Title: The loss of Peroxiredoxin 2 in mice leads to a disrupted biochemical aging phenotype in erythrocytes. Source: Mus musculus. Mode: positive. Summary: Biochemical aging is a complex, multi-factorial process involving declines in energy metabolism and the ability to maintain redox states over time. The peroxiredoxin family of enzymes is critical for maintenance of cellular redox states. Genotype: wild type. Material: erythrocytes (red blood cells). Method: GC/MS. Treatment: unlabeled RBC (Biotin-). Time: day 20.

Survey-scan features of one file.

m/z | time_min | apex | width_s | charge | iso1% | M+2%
88.1 | 3.56 | 1.1e5 | 1 | - | - | -
96.6 | 3.56 | 1.1e5 | 2 | - | - | -
63.1 | 3.56 | 6.7e4 | 4 | - | - | -
95.1 | 3.56 | 6.2e4 | 2 | - | - | -
66.0 | 3.57 | 1.1e5 | 3 | - | - | -
209.1 | 3.57 | 1.1e5 | 3 | - | - | -
91.1 | 3.57 | 6.0e4 | 2 | - | - | -
189.2 | 3.58 | 1.0e5 | 4 | - | - | -
280.8 | 3.59 | 1.5e5 | 1 | - | - | -
88.2 | 3.59 | 6.8e4 | 1 | - | - | -
51.0 | 3.61 | 7.3e4 | 1 | - | - | -
190.1 | 3.61 | 9.4e4 | 1 | - | - | -
119.0 | 3.62 | 8.0e4 | 1 | - | - | -
79.1 | 3.62 | 7.1e4 | 3 | - | - | -
78.1 | 3.63 | 6.6e4 | 2 | - | - | -
105.1 | 3.63 | 2.6e5 | 1 | - | - | -
103.0 | 3.63 | 1.0e5 | 1 | - | - | -
116.6 | 3.63 | 6.7e4 | 2 | - | - | -
143.5 | 3.64 | 8.8e4 | 2 | - | - | -
101.0 | 3.64 | 8.2e4 | 1 | - | - | -
66.9 | 3.64 | 9.6e4 | 1 | - | - | -
145.2 | 3.65 | 1.0e5 | 5 | - | - | -
66.2 | 3.65 | 9.2e4 | 2 | - | - | -
52.1 | 3.65 | 7.9e4 | 2 | - | - | -
144.2 | 3.65 | 6.7e4 | 4 | - | - | -
267.1 | 3.66 | 9.4e4 | 1 | - | - | -
50.5 | 3.66 | 6.2e4 | 2 | - | - | -
70.0 | 3.66 | 2.3e5 | 2 | - | - | -
85.5 | 3.67 | 2.0e5 | 1 | - | - | -
57.1 | 3.67 | 1.7e5 | 2 | - | - | -
100.1 | 3.67 | 1.3e5 | 3 | - | - | -
101.1 | 3.67 | 8.9e4 | 2 | - | - | -
68.3 | 3.67 | 8.5e4 | 2 | - | - | -
115.1 | 3.67 | 7.4e4 | 2 | - | - | -
114.0 | 3.67 | 6.1e4 | 1 | - | - | -
102.2 | 3.67 | 2.0e5 | 1 | - | - | -
173.3 | 3.67 | 1.7e5 | 1 | 1 | 12 | 14
206.4 | 3.67 | 1.7e5 | 3 | - | - | -
128.8 | 3.67 | 1.4e5 | 1 | - | - | -
157.3 | 3.67 | 1.2e5 | 1 | - | - | -
128.2 | 3.67 | 1.1e5 | 1 | - | - | -
60.1 | 3.67 | 9.0e4 | 2 | - | - | -
127.4 | 3.67 | 8.7e4 | 1 | - | - | -
172.5 | 3.67 | 7.0e4 | 2 | - | - | -
155.6 | 3.67 | 6.9e4 | 1 | - | - | -
170.1 | 3.68 | 9.2e4 | 3 | 1 | 18 | -
120.1 | 3.70 | 1.9e5 | 2 | - | - | -
279.6 | 3.70 | 1.3e5 | 1 | - | - | -
121.1 | 3.70 | 6.3e4 | 1 | - | - | -
194.0 | 3.70 | 6.2e4 | 2 | 1 | 17 | -
193.1 | 3.70 | 2.3e5 | 2 | - | - | -
191.1 | 3.70 | 2.0e5 | 3 | - | - | -
249.1 | 3.70 | 2.0e5 | 1 | - | - | -
105.1 | 3.70 | 1.7e5 | 2 | - | - | -
267.1 | 3.70 | 1.1e5 | 1 | - | - | -
252.1 | 3.70 | 9.7e4 | 1 | 1 | 23 | -
117.0 | 3.70 | 8.9e4 | 4 | - | - | -
125.2 | 3.70 | 8.2e4 | 2 | - | - | -
96.0 | 3.70 | 7.6e4 | 4 | - | - | -
250.3 | 3.70 | 7.0e4 | 1 | - | - | -
278.5 | 3.70 | 6.4e4 | 2 | - | - | -
85.0 | 3.70 | 1.7e5 | 1 | - | - | -
119.4 | 3.70 | 1.1e5 | 2 | - | - | -
251.1 | 3.70 | 6.3e4 | 2 | - | - | -
84.1 | 3.71 | 7.8e4 | 3 | - | - | -
205.9 | 3.71 | 1.1e5 | 2 | - | - | -
264.3 | 3.71 | 8.7e4 | 2 | - | - | -
187.4 | 3.71 | 6.1e4 | 11 | - | - | -
133.1 | 3.72 | 2.8e5 | 1 | - | - | -
263.3 | 3.72 | 2.8e5 | 1 | - | - | -
175.1 | 3.72 | 1.5e5 | 1 | 1 | 19 | -
173.9 | 3.72 | 9.8e4 | 1 | - | - | -
114.7 | 3.72 | 7.0e4 | 1 | - | - | -
189.2 | 3.72 | 1.9e5 | 1 | - | - | -
219.6 | 3.72 | 1.3e5 | 1 | - | - | -
206.4 | 3.75 | 1.6e5 | 3 | - | - | -
100.2 | 3.75 | 1.4e5 | 1 | - | - | -
193.1 | 3.75 | 1.1e5 | 5 | - | - | -
66.2 | 3.75 | 9.9e4 | 4 | - | - | -
205.9 | 3.75 | 6.2e4 | 6 | - | - | -
67.0 | 3.76 | 6.9e4 | 2 | - | - | -
141.1 | 3.76 | 7.6e4 | 3 | - | - | -
51.1 | 3.77 | 7.3e4 | 5 | - | - | -
194.1 | 3.77 | 7.9e4 | 1 | - | - | -
143.7 | 3.77 | 6.8e4 | 2 | - | - | -
146.2 | 3.77 | 9.7e4 | 3 | - | - | -
103.1 | 3.78 | 7.2e4 | 2 | - | - | -
105.0 | 3.78 | 8.2e4 | 3 | - | - | -
190.3 | 3.79 | 8.4e4 | 2 | - | - | -
126.1 | 3.79 | 1.1e5 | 3 | - | - | -
95.3 | 3.80 | 7.8e4 | 1 | - | - | -
119.6 | 3.80 | 1.1e5 | 1 | - | - | -
96.1 | 3.81 | 6.5e4 | 4 | - | - | -
280.7 | 3.82 | 1.1e5 | 1 | - | - | -
265.0 | 3.82 | 6.5e4 | 6 | - | - | -
146.7 | 3.83 | 2.8e5 | 3 | - | - | -
158.0 | 3.83 | 6.7e4 | 1 | - | - | -
206.4 | 3.83 | 1.5e5 | 3 | - | - | -
116.1 | 3.83 | 9.6e4 | 2 | - | - | -
131.0 | 3.85 | 9.6e4 | 2 | - | - | -
209.1 | 3.85 | 9.3e4 | 3 | - | - | -
146.2 | 3.85 | 9.2e4 | 1 | - | - | -
117.2 | 3.85 | 6.7e4 | 4 | - | - | -
142.1 | 3.86 | 1.3e5 | 1 | - | - | -
145.4 | 3.87 | 8.2e4 | 2 | - | - | -
118.9 | 3.87 | 7.7e4 | 1 | - | - | -
143.1 | 3.87 | 6.8e4 | 3 | - | - | -
156.3 | 3.87 | 6.4e4 | 1 | - | - | -
169.8 | 3.87 | 6.0e4 | 1 | - | - | -
190.3 | 3.87 | 6.2e4 | 3 | - | - | -
68.3 | 3.88 | 2.2e5 | 2 | - | - | -
52.1 | 3.88 | 8.1e4 | 2 | - | - | -
67.4 | 3.88 | 6.0e4 | 3 | - | - | -
84.2 | 3.89 | 2.6e5 | 2 | - | - | -
54.1 | 3.89 | 2.6e5 | 2 | - | - | -
125.0 | 3.89 | 2.2e5 | 1 | - | - | -
113.1 | 3.89 | 2.2e5 | 1 | - | - | -
154.1 | 3.89 | 1.8e5 | 1 | 1 | 15 | -
197.2 | 3.89 | 1.5e5 | 1 | - | - | -
97.0 | 3.89 | 1.5e5 | 1 | - | - | -
51.1 | 3.89 | 1.4e5 | 2 | - | - | -
106.1 | 3.89 | 1.4e5 | 2 | 1 | 9 | -
149.0 | 3.89 | 1.1e5 | 6 | 1 | 18 | -
96.0 | 3.89 | 1.1e5 | 2 | - | - | -
168.3 | 3.89 | 9.2e4 | 2 | - | - | -
50.3 | 3.89 | 8.7e4 | 2 | - | - | -
196.4 | 3.89 | 7.3e4 | 2 | - | - | -
83.1 | 3.89 | 6.9e4 | 2 | - | - | -
170.2 | 3.89 | 1.5e5 | 2 | - | - | -
181.6 | 3.89 | 1.4e5 | 1 | - | - | -
127.0 | 3.89 | 1.2e5 | 2 | - | - | -
99.0 | 3.89 | 8.8e4 | 1 | - | - | -
103.0 | 3.90 | 6.9e4 | 3 | - | - | -
118.9 | 3.90 | 9.3e4 | 2 | - | - | -
265.2 | 3.90 | 6.1e4 | 2 | - | - | -
119.8 | 3.91 | 2.5e5 | 1 | - | - | -
114.7 | 3.91 | 2.4e5 | 2 | - | - | -
105.1 | 3.91 | 2.7e5 | 2 | - | - | -
120.2 | 3.91 | 2.0e5 | 4 | - | - | -
91.1 | 3.91 | 6.1e4 | 1 | - | - | -
68.7 | 3.93 | 1.3e5 | 2 | - | - | -
170.0 | 3.93 | 7.9e4 | 1 | - | - | -
149.3 | 3.94 | 7.5e4 | 5 | - | - | -
207.9 | 3.94 | 1.1e5 | 2 | - | - | -
248.1 | 3.95 | 9.6e4 | 1 | 1 | 26 | -
143.1 | 3.95 | 7.2e4 | 2 | - | - | -
89.0 | 3.95 | 6.1e4 | 2 | - | - | -
130.1 | 3.95 | 1.1e5 | 1 | - | - | -
128.8 | 3.96 | 2.2e5 | 2 | - | - | -
129.2 | 3.96 | 2.6e5 | 1 | - | - | -
55.1 | 3.96 | 8.7e4 | 3 | - | - | -
172.2 | 3.96 | 7.2e4 | 1 | - | - | -
282.1 | 3.99 | 6.2e4 | 7 | - | - | -
51.0 | 4.00 | 1.1e5 | 1 | - | - | -
187.4 | 4.00 | 6.3e4 | 2 | - | - | -
206.3 | 4.00 | 1.1e5 | 1 | - | - | -
96.0 | 4.00 | 8.2e4 | 1 | - | - | -
146.4 | 4.00 | 1.5e5 | 2 | - | - | -
209.1 | 4.00 | 1.3e5 | 2 | - | - | -
251.1 | 4.00 | 8.0e4 | 1 | - | - | -
189.1 | 4.01 | 1.1e5 | 1 | - | - | -
124.7 | 4.03 | 7.6e4 | 2 | - | - | -
98.1 | 4.03 | 2.1e5 | 1 | - | - | -
55.1 | 4.03 | 1.7e5 | 1 | - | - | -
124.0 | 4.03 | 1.5e5 | 1 | - | - | -
84.2 | 4.03 | 1.3e5 | 2 | - | - | -
96.1 | 4.03 | 1.2e5 | 2 | - | - | -
141.2 | 4.03 | 1.1e5 | 2 | - | - | -
54.1 | 4.04 | 2.2e5 | 1 | - | - | -
57.1 | 4.04 | 1.3e5 | 1 | - | - | -
113.2 | 4.04 | 1.2e5 | 1 | - | - | -
112.0 | 4.04 | 9.2e4 | 1 | - | - | -
85.4 | 4.04 | 8.9e4 | 1 | - | - | -
68.1 | 4.04 | 8.6e4 | 3 | - | - | -
52.1 | 4.04 | 7.9e4 | 2 | - | - | -
82.2 | 4.04 | 6.5e4 | 2 | - | - | -
99.1 | 4.04 | 6.4e4 | 2 | - | - | -
280.8 | 4.04 | 1.0e5 | 2 | - | - | -
129.1 | 4.04 | 8.4e4 | 1 | - | - | -
143.0 | 4.04 | 7.5e4 | 2 | - | - | -
248.1 | 4.06 | 2.2e5 | 1 | - | - | -
249.2 | 4.06 | 1.1e5 | 1 | - | - | -
187.3 | 4.07 | 7.6e4 | 4 | - | - | -
96.7 | 4.07 | 7.5e4 | 2 | - | - | -
58.1 | 4.08 | 2.8e5 | 2 | - | - | -
76.1 | 4.08 | 2.7e5 | 2 | - | - | -
144.4 | 4.08 | 2.1e5 | 1 | - | - | -
137.1 | 4.08 | 1.7e5 | 2 | - | - | -
193.1 | 4.08 | 1.4e5 | 2 | - | - | -
86.9 | 4.08 | 1.0e5 | 2 | - | - | -
66.1 | 4.08 | 8.5e4 | 4 | - | - | -
128.6 | 4.08 | 7.7e4 | 2 | - | - | -
265.2 | 4.09 | 2.7e5 | 1 | - | - | -
135.1 | 4.09 | 2.5e5 | 2 | - | - | -
316.1 | 4.09 | 2.5e5 | 1 | - | - | -
178.1 | 4.09 | 2.4e5 | 1 | - | - | -
103.1 | 4.09 | 2.4e5 | 1 | - | - | -
205.2 | 4.09 | 2.1e5 | 1 | - | - | -
57.1 | 4.09 | 2.0e5 | 1 | - | - | -
121.1 | 4.09 | 1.9e5 | 1 | - | - | -
